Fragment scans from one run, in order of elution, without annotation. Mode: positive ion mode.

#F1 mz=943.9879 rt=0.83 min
[336.146, 14]  [336.248, 23]  [370.896, 23]  [622.338, 22]  [716.360, 20]  [765.071, 13]  [796.541, 14]  [906.493, 13]  [921.941, 13]  [943.981, 100]

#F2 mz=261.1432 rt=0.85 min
[132.099, 77]  [144.000, 37]  [159.831, 40]  [197.132, 37]  [197.158, 31]  [198.108, 41]  [243.131, 38]  [245.101, 43]  [245.122, 40]  [261.147, 100]

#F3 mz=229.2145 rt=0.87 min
[78.943, 74]  [117.086, 82]  [118.086, 70]  [128.937, 70]  [139.086, 75]  [162.913, 88]  [169.041, 100]  [209.196, 72]  [209.966, 72]  [211.014, 75]

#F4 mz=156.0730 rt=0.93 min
[110.072, 100]  [118.077, 21]

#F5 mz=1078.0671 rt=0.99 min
[132.849, 37]  [157.058, 34]  [157.083, 100]  [562.115, 43]  [805.503, 28]  [872.724, 34]  [883.907, 26]  [944.009, 34]  [944.999, 28]  [977.927, 27]

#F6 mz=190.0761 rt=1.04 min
[107.146, 29]  [115.052, 33]  [116.046, 31]  [117.058, 31]  [118.064, 33]  [119.962, 35]  [144.081, 29]  [146.060, 100]  [171.061, 33]  [188.073, 31]

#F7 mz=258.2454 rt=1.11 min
[104.019, 55]  [132.097, 63]  [168.072, 71]  [197.127, 67]  [198.039, 69]  [202.192, 80]  [229.220, 94]  [237.219, 86]  [241.150, 100]  [244.126, 55]

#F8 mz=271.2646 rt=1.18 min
[104.092, 63]  [113.142, 35]  [117.091, 43]  [131.097, 42]  [157.088, 49]  [227.191, 44]  [229.211, 100]  [243.232, 53]  [252.133, 51]  [255.068, 51]

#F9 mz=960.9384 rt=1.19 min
[175.119, 75]  [365.119, 71]  [387.854, 69]  [445.350, 77]  [524.037, 94]  [549.820, 100]  [649.347, 85]  [673.903, 77]  [776.820, 77]  [809.938, 71]

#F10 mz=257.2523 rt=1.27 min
[109.102, 75]  [131.043, 78]  [133.078, 73]  [139.119, 100]  [142.934, 84]  [164.142, 72]  [185.148, 72]  [218.136, 84]  [229.215, 84]  [239.150, 73]

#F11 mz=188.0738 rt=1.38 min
[102.038, 15]  [104.912, 16]  [115.057, 19]  [118.065, 55]  [122.976, 15]  [143.071, 18]  [146.060, 75]  [147.062, 25]  [158.030, 17]  [188.070, 100]

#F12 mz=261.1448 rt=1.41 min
[118.088, 58]  [130.999, 45]  [132.101, 100]  [133.104, 46]  [198.123, 37]  [205.103, 42]  [221.003, 43]  [244.116, 47]  [245.070, 55]  [245.120, 44]

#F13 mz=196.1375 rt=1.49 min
[80.833, 36]  [122.943, 43]  [136.075, 100]

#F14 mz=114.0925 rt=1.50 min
[113.033, 11]  [113.071, 28]  [114.092, 100]  [114.119, 4]

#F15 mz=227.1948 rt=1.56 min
[95.080, 48]  [109.100, 34]  [112.952, 39]  [113.963, 52]  [117.093, 100]  [145.934, 49]  [174.987, 37]  [182.058, 34]  [183.112, 51]  [209.162, 43]

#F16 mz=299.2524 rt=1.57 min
[226.948, 40]  [235.042, 44]  [247.913, 49]  [257.248, 100]  [258.247, 49]  [265.144, 66]  [268.166, 40]  [275.249, 54]  [297.137, 41]  [297.235, 41]

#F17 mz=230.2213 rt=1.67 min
[116.069, 45]  [118.086, 100]  [125.987, 57]  [131.106, 48]  [145.127, 52]  [175.090, 43]  [183.109, 86]  [183.983, 39]  [185.156, 52]  [211.099, 41]

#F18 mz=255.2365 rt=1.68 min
[155.099, 83]  [170.977, 72]  [173.152, 62]  [185.145, 79]  [217.196, 100]  [219.209, 85]  [221.139, 51]  [229.211, 26]  [237.919, 79]

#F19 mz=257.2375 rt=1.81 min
[109.100, 69]  [118.976, 52]  [123.037, 63]  [124.914, 52]  [202.988, 70]  [216.057, 58]  [219.209, 80]  [229.217, 100]  [237.228, 53]  [255.233, 73]

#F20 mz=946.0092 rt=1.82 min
[249.055, 13]  [290.789, 11]  [452.985, 11]  [645.846, 12]  [662.758, 16]  [767.114, 11]  [811.138, 12]  [835.161, 11]  [943.996, 100]  [944.089, 22]

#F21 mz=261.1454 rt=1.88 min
[132.103, 25]  [187.038, 31]  [188.071, 26]  [197.124, 29]  [201.050, 24]  [221.047, 27]  [229.118, 28]  [243.934, 25]  [244.120, 45]  [261.144, 100]

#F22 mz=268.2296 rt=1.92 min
[115.892, 5]  [229.115, 36]  [229.210, 100]  [233.212, 29]  [251.012, 65]

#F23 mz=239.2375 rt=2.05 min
[160.897, 20]  [173.047, 75]  [178.916, 85]  [179.068, 100]  [183.171, 73]  [194.976, 69]  [205.191, 35]  [221.186, 62]  [223.206, 62]  [237.069, 87]

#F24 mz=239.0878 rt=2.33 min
[99.036, 15]  [113.959, 16]  [167.801, 20]  [181.792, 14]  [197.124, 19]  [200.937, 17]  [219.204, 22]  [221.215, 15]  [237.219, 14]  [239.088, 100]

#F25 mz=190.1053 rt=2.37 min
[97.964, 11]  [136.959, 13]  [144.103, 100]  [145.105, 20]  [146.121, 11]  [154.962, 11]  [155.049, 11]  [161.059, 21]  [174.990, 14]  [183.120, 11]

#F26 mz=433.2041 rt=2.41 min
[114.051, 84]  [197.139, 65]  [257.148, 71]  [274.074, 68]  [345.194, 91]  [374.165, 67]  [411.135, 75]  [414.391, 97]  [419.413, 74]  [430.726, 100]

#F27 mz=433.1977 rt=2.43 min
[120.084, 75]  [141.169, 87]  [199.071, 80]  [298.180, 74]  [354.189, 75]  [377.684, 75]  [384.167, 82]  [390.096, 80]  [414.929, 100]  [430.457, 79]

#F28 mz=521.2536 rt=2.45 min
[284.008, 42]  [442.159, 50]  [453.671, 41]  [480.470, 40]  [490.009, 50]  [491.482, 40]  [503.329, 56]  [515.737, 39]  [518.063, 47]  [521.256, 100]

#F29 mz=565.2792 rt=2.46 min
[283.056, 46]  [299.140, 45]  [415.980, 48]  [430.263, 61]  [482.492, 48]  [499.167, 53]  [549.040, 59]  [551.080, 81]  [563.767, 47]  [565.278, 100]

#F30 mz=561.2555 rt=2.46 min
[184.069, 69]  [273.136, 80]  [286.138, 64]  [320.905, 61]  [445.061, 59]  [468.905, 64]  [542.225, 67]  [543.315, 59]  [554.140, 100]  [559.348, 74]

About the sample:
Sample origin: Homo sapiens
MS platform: maXis
Preparation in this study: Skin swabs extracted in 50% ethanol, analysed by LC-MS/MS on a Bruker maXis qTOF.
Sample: material: facial skin swab; time: day 1
Title: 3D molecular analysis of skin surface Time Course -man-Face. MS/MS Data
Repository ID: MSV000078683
